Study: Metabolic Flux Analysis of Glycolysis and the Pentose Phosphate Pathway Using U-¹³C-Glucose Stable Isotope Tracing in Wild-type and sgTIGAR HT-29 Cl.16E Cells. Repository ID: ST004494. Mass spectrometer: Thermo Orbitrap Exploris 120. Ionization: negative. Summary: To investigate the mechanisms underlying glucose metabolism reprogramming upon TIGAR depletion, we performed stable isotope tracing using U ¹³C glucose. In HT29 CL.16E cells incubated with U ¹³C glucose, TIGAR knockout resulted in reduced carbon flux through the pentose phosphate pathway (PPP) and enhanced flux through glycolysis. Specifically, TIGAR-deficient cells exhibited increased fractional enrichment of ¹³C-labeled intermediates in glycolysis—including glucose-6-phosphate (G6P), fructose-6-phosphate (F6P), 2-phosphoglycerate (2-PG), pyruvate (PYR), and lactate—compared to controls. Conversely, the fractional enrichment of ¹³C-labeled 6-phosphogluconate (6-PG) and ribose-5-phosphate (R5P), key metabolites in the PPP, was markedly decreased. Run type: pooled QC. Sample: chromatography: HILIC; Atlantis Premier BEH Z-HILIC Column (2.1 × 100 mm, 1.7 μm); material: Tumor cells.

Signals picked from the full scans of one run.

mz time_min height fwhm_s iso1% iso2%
217.1094 2.67 3.0e5 7 12 -
222.0983 2.68 7.2e5 4 10 1
152.0023 2.68 3.8e6 4 4 5
258.0749 2.68 4.4e5 3 8 34
230.0468 2.76 9.3e5 5 8 5
233.0214 2.76 6.7e5 4 5 4
319.0767 2.76 2.9e5 3 12 8
171.9469 2.80 8.5e5 10 - -
155.9520 2.84 4.5e5 5 3 -
276.0619 2.84 4.0e5 4 10 38
298.0294 2.84 3.5e5 3 10 98
218.1033 2.85 5.3e7 3 10 1
187.0419 2.85 2.9e7 5 7 1
186.0456 2.85 7.6e6 5 1 26
201.0380 2.85 3.4e6 6 7 2
303.0809 2.85 3.3e6 3 10 2
330.1169 2.85 2.1e6 3 14 2
316.1206 2.85 2.0e6 3 14 2
318.0285 2.85 9.1e5 4 18 3
226.0891 2.85 6.2e5 3 9 -
243.9680 2.85 6.0e5 6 - -
315.1244 2.85 5.7e5 3 - -
221.0122 2.85 5.4e5 4 5 5
300.1063 2.85 5.0e5 4 13 -
202.0788 2.85 4.4e5 4 - -
203.0870 2.85 2.6e5 3 - -
173.9625 2.86 4.0e5 6 - -
190.0720 2.87 3.9e5 4 8 -
277.0735 2.87 3.8e5 7 11 -
174.0020 2.88 3.2e5 9 - -
171.0275 2.90 4.3e5 11 6 -
179.0562 2.96 3.6e5 8 7 -
215.0333 2.96 3.2e5 5 - -
367.1052 2.96 3.2e5 4 14 3
160.0616 3.08 3.2e5 3 7 -
198.0748 3.09 1.8e6 6 8 1
255.1327 3.09 9.0e5 5 11 4
258.0834 3.09 3.0e5 6 17 14
201.0492 3.09 2.7e5 6 6 -
256.0595 3.23 2.5e5 3 - -
196.0592 3.27 1.7e6 6 8 -
251.1015 3.27 5.4e5 5 11 1
256.0677 3.27 3.8e5 6 16 14
201.0256 3.32 1.1e6 15 - -
189.0405 3.32 2.9e5 3 9 -
344.0987 3.33 4.2e5 3 14 -
206.0493 3.33 3.1e5 4 6 -
180.0666 3.35 4.0e7 4 11 -
265.0442 3.35 1.2e7 3 10 1
383.1224 3.35 8.7e6 3 20 3
163.0401 3.35 4.0e6 4 9 1
202.0486 3.35 1.2e6 5 10 -
262.0698 3.35 1.2e6 5 13 2
238.0253 3.35 8.8e5 4 10 32
399.0963 3.35 8.7e5 3 - -
202.0788 3.35 3.6e5 3 12 -
217.9916 3.35 3.2e5 3 5 -
281.0182 3.35 2.5e5 3 10 5
231.0235 3.36 1.4e6 3 6 1
349.1016 3.36 5.6e5 3 13 -
307.1122 3.37 3.8e5 7 21 5
284.0517 3.38 6.1e5 6 - -
371.1366 3.38 2.9e5 2 - -
197.8080 3.43 2.3e6 2 6 47
195.8110 3.43 1.8e6 2 2 -
153.8686 3.43 6.9e5 2 - -
182.9300 3.43 9.1e5 2 11 46
209.9491 3.43 6.3e5 2 - -
170.8332 3.43 5.4e5 2 - -
155.8657 3.43 4.6e5 2 - -
172.8303 3.43 2.6e5 2 - -
163.8403 3.44 6.3e6 2 - -
165.8373 3.44 5.8e6 2 - -
167.8344 3.44 1.9e6 2 16 11
160.8421 3.44 1.6e6 2 - -
155.9112 3.44 1.3e6 2 15 80
162.8391 3.44 1.0e6 3 - -
194.9058 3.44 8.8e5 3 - -
217.0480 3.44 8.6e5 2 7 35
268.8009 3.44 6.9e5 2 - -
270.7980 3.44 5.5e5 2 - -
266.8038 3.44 4.8e5 2 - -
278.9813 3.44 4.6e5 2 - -
275.0538 3.44 4.4e5 2 8 31
210.8424 3.44 4.2e5 2 - -
180.8597 3.44 3.9e5 2 - -
273.9893 3.44 3.9e5 2 - -
205.0525 3.44 3.7e5 2 7 -
208.8453 3.44 3.4e5 2 - -
152.8837 3.44 3.3e5 2 - -
239.0772 3.44 3.3e5 2 8 -
275.9865 3.44 3.2e5 2 - -
219.8453 3.44 3.0e5 3 - -
150.8867 3.44 3.0e5 2 - -
257.8192 3.44 2.8e5 2 - -
177.8599 3.44 2.5e5 2 - -
178.8590 3.44 2.5e5 2 - -
215.0328 3.45 2.1e7 4 7 36
367.1050 3.45 6.8e6 2 15 2
164.8393 3.45 4.1e6 2 - -
283.0297 3.45 3.6e6 2 6 4
162.8425 3.45 3.3e6 2 1 -
319.0064 3.45 2.2e6 2 17 34
166.8355 3.45 2.1e6 2 - -
366.1088 3.45 1.6e6 2 - -
282.0334 3.45 9.2e5 2 - -
265.0192 3.45 8.0e5 2 5 -
361.0069 3.45 6.3e5 1 - -
168.8322 3.45 6.0e5 2 - -
318.0100 3.45 5.5e5 2 - -
223.0086 3.45 3.8e5 2 - -
202.0788 3.45 3.7e5 2 13 -
342.9121 3.45 3.5e5 1 - -
340.9112 3.45 2.4e5 1 - -
203.0869 3.45 2.4e5 2 - -
218.1033 3.50 1.1e6 11 10 -
192.0336 3.54 3.2e5 8 6 4
168.9894 3.55 7.2e5 16 4 -
198.9543 3.57 4.7e5 5 - -
276.9317 3.58 2.8e5 5 - -
258.9211 3.59 3.3e5 4 - -
158.9392 3.59 2.9e5 6 - -
283.0298 3.60 2.3e6 5 8 4
319.0065 3.60 2.2e6 5 17 37
282.0335 3.60 6.1e5 4 - -
318.0102 3.60 6.0e5 5 - -
265.0193 3.60 5.6e5 5 7 4
318.9802 3.60 3.7e5 12 - -
191.0198 3.61 3.6e5 6 - -
289.0696 3.61 6.7e6 3 11 33
164.8393 3.61 4.5e6 3 - -
162.8425 3.61 3.4e6 3 1 -
166.8356 3.61 2.3e6 3 - -
155.9112 3.61 1.6e6 4 - -
157.9083 3.61 1.3e6 4 15 24
194.9059 3.61 1.1e6 2 - -
168.8321 3.61 6.8e5 4 - -
361.0070 3.61 5.8e5 3 19 -
239.0773 3.61 4.8e5 5 14 6
278.9814 3.61 4.8e5 4 14 -
156.9122 3.61 3.8e5 4 - -
180.8597 3.61 3.5e5 6 - -
177.8600 3.61 2.6e5 5 - -
178.8591 3.61 2.5e5 5 - -
163.8404 3.62 5.5e6 4 - -
165.8374 3.62 5.4e6 4 - -
167.8344 3.62 1.9e6 4 - -
268.8010 3.62 8.8e5 3 - -
270.7980 3.62 6.1e5 3 - -
275.0540 3.62 5.8e5 5 9 38
210.8424 3.62 5.8e5 3 - -
266.8040 3.62 5.1e5 3 - -
152.8838 3.62 4.3e5 3 - -
208.8453 3.62 4.2e5 3 - -
226.0833 3.62 4.1e5 3 9 -
150.8867 3.62 3.9e5 3 - -
212.8394 3.62 3.0e5 3 - -
202.0788 3.62 3.0e5 6 13 -
342.9121 3.62 3.0e5 3 - -
323.1071 3.62 2.9e5 3 24 -
219.8454 3.62 2.6e5 2 - -
159.0412 3.63 5.8e5 2 4 -
164.0718 3.63 5.5e5 12 10 -
203.0674 3.63 4.3e5 5 8 -
170.8333 3.63 3.3e5 3 - -
283.2643 3.63 3.3e5 12 18 -
205.0525 3.63 2.8e5 6 - -
173.0568 3.63 2.4e5 2 - -
253.0930 3.64 4.0e5 4 13 -
197.8080 3.64 1.5e6 4 - -
182.9301 3.64 1.3e6 3 13 44
195.8110 3.64 1.2e6 4 2 -
199.8050 3.64 7.4e5 4 - -
153.8686 3.64 5.7e5 4 - -
155.8657 3.64 3.8e5 4 - -
209.9491 3.65 1.0e6 3 10 14
255.2329 3.66 5.5e5 15 18 -
231.0235 3.66 4.1e5 2 - -
367.1053 3.67 9.4e6 2 14 3
366.1091 3.67 2.3e6 2 - -
179.0562 3.68 1.2e6 3 7 1
307.0842 3.68 8.5e5 2 12 -
383.0651 3.68 5.6e5 2 17 -
277.0736 3.68 2.9e5 2 - -
263.0593 3.69 2.6e5 3 9 -
161.0456 3.70 2.7e5 10 8 3
156.9939 3.76 6.1e5 2 - -
152.9959 3.78 1.1e6 3 4 -
156.9908 3.82 3.9e7 8 5 7
254.9678 3.82 5.6e6 8 7 15
352.9447 3.82 9.9e5 8 9 22
152.9959 3.85 2.7e6 3 4 1
238.9939 3.87 6.7e5 12 - -
161.0456 3.91 6.1e5 3 7 2
311.0985 3.91 3.2e5 3 12 3
221.0308 3.92 6.9e5 4 3 43
272.0542 3.93 2.7e5 3 7 -
242.0436 3.94 6.0e5 4 8 1
201.0255 3.98 8.0e5 31 12 -
237.0916 4.00 3.0e5 4 8 4
203.0286 4.03 2.9e5 8 5 -
215.0286 4.05 8.3e5 4 5 2
212.0541 4.05 4.6e5 4 9 1
217.0031 4.07 3.8e5 17 - -
220.0075 4.10 6.7e5 3 5 2
167.0211 4.10 4.2e5 3 6 -
300.0395 4.10 2.7e5 3 8 4
286.9779 4.11 1.8e6 3 4 13
279.0536 4.12 4.1e5 3 8 3
293.0327 4.12 2.4e5 3 6 10
249.0220 4.13 5.6e5 2 - -
374.0939 4.14 3.4e5 3 - -
364.0918 4.14 3.3e5 1 - -
271.0039 4.15 2.0e7 1 4 9
235.0369 4.15 1.8e7 1 - -
199.0699 4.15 1.5e7 1 7 -
265.0475 4.15 1.1e7 1 6 -
277.0586 4.15 1.1e7 2 - -
229.0805 4.15 8.0e6 1 - -
241.0917 4.15 5.1e6 1 7 -
208.9849 4.15 3.8e6 1 - -
283.1135 4.15 2.2e6 2 - -
282.0264 4.15 1.2e6 1 - -
203.0285 4.15 1.1e6 3 - -
173.0179 4.15 8.7e5 1 - -
161.0456 4.15 7.6e5 2 - -
215.0397 4.15 6.5e5 1 - -
223.0811 4.15 3.2e5 1 - -
276.0700 4.15 2.6e5 1 - -
181.9659 4.15 2.5e5 2 - -
311.0983 4.15 2.5e5 2 - -
170.0435 4.15 2.1e7 2 5 -
206.0104 4.15 7.0e6 2 4 5
212.0653 4.15 5.9e6 2 7 -
252.0466 4.15 2.4e6 1 - -
334.0496 4.15 2.3e6 1 - -
370.0165 4.15 8.9e5 2 - -
288.0139 4.15 6.8e5 1 - -
376.0714 4.16 8.3e5 2 - -
294.0685 4.16 4.8e5 2 - -
280.9787 4.17 1.0e6 7 7 33
291.0072 4.17 4.4e5 14 - -
209.0041 4.17 3.5e5 11 - -
373.0107 4.17 3.0e5 11 - -
202.0788 4.18 1.3e6 14 12 -
362.9814 4.18 5.0e5 6 15 37
386.9928 4.18 4.1e5 13 - -
176.0096 4.18 2.6e5 4 - -
200.0540 4.19 2.8e7 4 7 1
259.0911 4.19 1.4e7 3 10 2
364.0601 4.19 2.8e6 4 11 3
282.0572 4.19 2.1e6 4 9 -
203.0868 4.19 7.8e5 13 - -
156.0280 4.19 3.2e5 4 - -
201.0708 4.20 4.2e5 12 - -
305.0230 4.21 1.2e8 13 9 -
223.0200 4.21 8.9e7 13 - -
387.0259 4.21 6.8e7 13 11 2
211.0014 4.22 4.4e5 3 - -
307.0274 4.23 2.1e6 13 10 -
224.0233 4.25 6.0e6 13 19 2
304.9999 4.25 8.2e5 13 - -
223.0055 4.25 6.2e5 14 - -
223.0085 4.25 5.9e5 10 - -
386.9998 4.26 3.2e5 9 - -
305.0527 4.27 3.0e5 13 - -
190.0155 4.31 4.6e5 3 - -
241.0926 4.35 2.8e5 5 - -
341.1087 4.38 1.4e6 3 14 -
305.0784 4.39 2.4e5 11 - -
246.0417 4.41 1.8e6 7 10 5
164.0387 4.42 2.2e6 8 - -
223.0278 4.47 3.1e5 19 - -
221.0307 4.52 1.2e6 4 2 -
215.0649 4.53 3.3e6 2 6 1
203.0285 4.53 2.3e6 5 5 2
156.0279 4.53 2.3e6 4 5 1
261.0527 4.53 6.4e5 2 14 5
259.0911 4.53 5.9e5 5 11 -
249.0162 4.53 4.5e5 9 18 -
292.0650 4.53 3.7e5 3 8 -
195.0510 4.54 1.5e7 4 7 1
171.0387 4.54 3.7e6 3 5 -
196.9943 4.54 1.4e6 3 - -
177.0405 4.54 9.0e5 4 7 2
178.9837 4.54 6.2e5 3 2 6
159.0024 4.54 6.2e5 3 2 -
251.0761 4.54 5.9e5 3 8 -
245.0431 4.54 1.6e7 2 7 2
154.0622 4.54 8.7e6 5 6 -
165.0405 4.54 1.6e6 5 6 -
154.9474 4.54 1.5e6 3 - -
172.9579 4.54 9.0e5 3 - -
280.0286 4.54 5.2e5 6 5 2
152.9959 4.54 5.1e5 2 - -
179.0561 4.54 3.8e5 7 7 -
211.0013 4.55 5.6e5 3 7 -
185.0544 4.55 4.0e5 3 6 3
242.0759 4.56 1.2e6 3 8 1
170.0435 4.56 4.0e5 3 6 -
286.1020 4.58 6.2e5 3 9 -
230.0394 4.58 5.0e6 3 6 1
227.0650 4.58 1.2e6 3 9 1
313.1129 4.58 1.1e6 3 11 -
322.1132 4.58 2.9e5 3 11 -
167.0438 4.59 3.8e5 3 6 -
387.0260 4.61 5.5e5 7 13 3
239.0398 4.66 1.5e6 3 6 -
152.9959 4.66 6.2e5 2 4 -
177.0404 4.67 5.4e5 4 6 -
331.1137 4.67 2.6e5 3 15 -
154.0622 4.68 1.5e7 5 7 -
195.0510 4.68 8.6e6 4 7 1
165.0405 4.68 2.5e6 5 5 -
319.0911 4.68 6.0e5 3 7 -
295.1024 4.68 3.9e5 3 15 -
176.0441 4.68 3.0e5 4 7 12
259.0911 4.68 2.5e5 3 13 -
242.0798 4.69 3.9e7 3 8 1
316.1166 4.69 1.1e7 3 11 2
171.0064 4.69 8.6e5 3 4 2
152.9959 4.69 7.9e5 2 3 -
398.1195 4.69 7.2e5 3 8 -
216.0238 4.69 2.7e5 5 - -
272.0863 4.69 4.0e5 3 10 -
168.0431 4.69 4.0e5 3 5 -
299.1015 4.69 3.2e5 3 12 -
228.0642 4.69 3.2e5 3 - -
202.0788 4.69 3.2e5 5 12 -
245.0754 4.70 1.1e6 3 7 2
258.0707 4.71 1.2e6 3 9 1
361.1380 4.71 1.1e6 3 14 2
231.0598 4.72 1.3e7 3 7 1
281.0867 4.72 2.0e6 3 11 1
189.0129 4.73 4.0e6 3 3 1
186.0384 4.73 8.6e5 4 6 3
308.0989 4.79 3.6e6 3 12 2
160.0617 4.79 6.1e5 3 8 -
170.0460 4.79 3.2e5 3 - -
179.0562 4.80 6.6e7 3 7 1
161.0457 4.80 1.1e7 3 7 1
239.0774 4.80 3.3e6 3 9 2
215.0329 4.80 1.3e6 3 6 34
159.0301 4.80 8.7e5 3 6 9
177.0407 4.80 8.1e5 3 9 19
367.1053 4.80 3.4e5 3 14 -
290.0883 4.80 3.1e5 3 19 -
359.1196 4.80 2.6e5 2 13 -
202.0788 4.80 2.5e5 3 11 -
261.0287 4.84 3.2e5 3 6 4
280.1039 4.86 1.5e6 3 12 2
217.0031 4.95 2.9e5 61 - -
286.0602 5.00 1.7e6 3 9 4
166.0180 5.00 8.6e5 3 4 5
308.0422 5.00 2.6e5 3 9 4
194.9059 5.04 9.4e5 16 - -
154.0623 5.09 8.4e5 23 - -
214.0486 5.12 4.6e7 3 6 1
299.0262 5.12 3.6e6 3 5 2
152.9959 5.12 1.2e6 3 3 -
296.0517 5.12 1.2e6 4 9 2
313.9739 5.12 2.9e5 2 14 -
167.9973 5.12 2.8e5 3 5 9
378.0548 5.12 2.5e5 4 18 5
223.0201 5.19 3.0e5 11 5 -
305.0231 5.19 2.7e5 11 - -
346.0557 5.24 9.7e5 3 11 2
194.9059 5.26 1.2e6 11 - -
161.0456 5.28 4.6e5 3 7 1
231.0235 5.34 9.5e5 2 6 2
318.0765 5.34 9.4e5 5 11 4
250.0309 5.34 3.5e5 6 - -
231.0986 5.35 6.3e5 2 10 5
200.9863 5.35 9.0e5 2 7 6
195.0510 5.35 7.8e5 5 6 3
308.0987 5.35 4.3e5 2 12 -
315.0809 5.36 7.4e6 2 11 2
191.0197 5.36 6.2e6 4 7 1
337.0628 5.36 2.7e6 3 11 3
168.0278 5.36 2.6e6 3 5 1
183.9707 5.36 2.6e6 3 - -
359.0446 5.36 1.6e6 3 10 2
165.9602 5.36 1.1e6 3 3 3
245.9711 5.36 8.8e5 3 - -
375.0186 5.36 3.9e5 3 11 7
353.0371 5.36 3.5e5 3 11 12
227.9605 5.36 3.2e5 3 - -
184.9703 5.36 2.9e5 3 12 -
331.0553 5.36 2.5e5 2 - -
273.0380 5.37 2.5e7 2 8 2
239.0772 5.37 1.1e6 2 9 2
204.0513 5.37 8.7e5 2 7 -
330.0765 5.37 3.9e5 3 13 3
200.0564 5.37 3.0e5 2 9 -
202.0788 5.37 2.7e5 3 7 -
301.0652 5.38 3.0e6 2 10 2
218.0670 5.38 2.3e6 2 9 1
372.9630 5.38 5.4e5 2 17 5
173.0091 5.38 1.3e6 3 7 2
323.0470 5.38 7.6e5 2 10 2
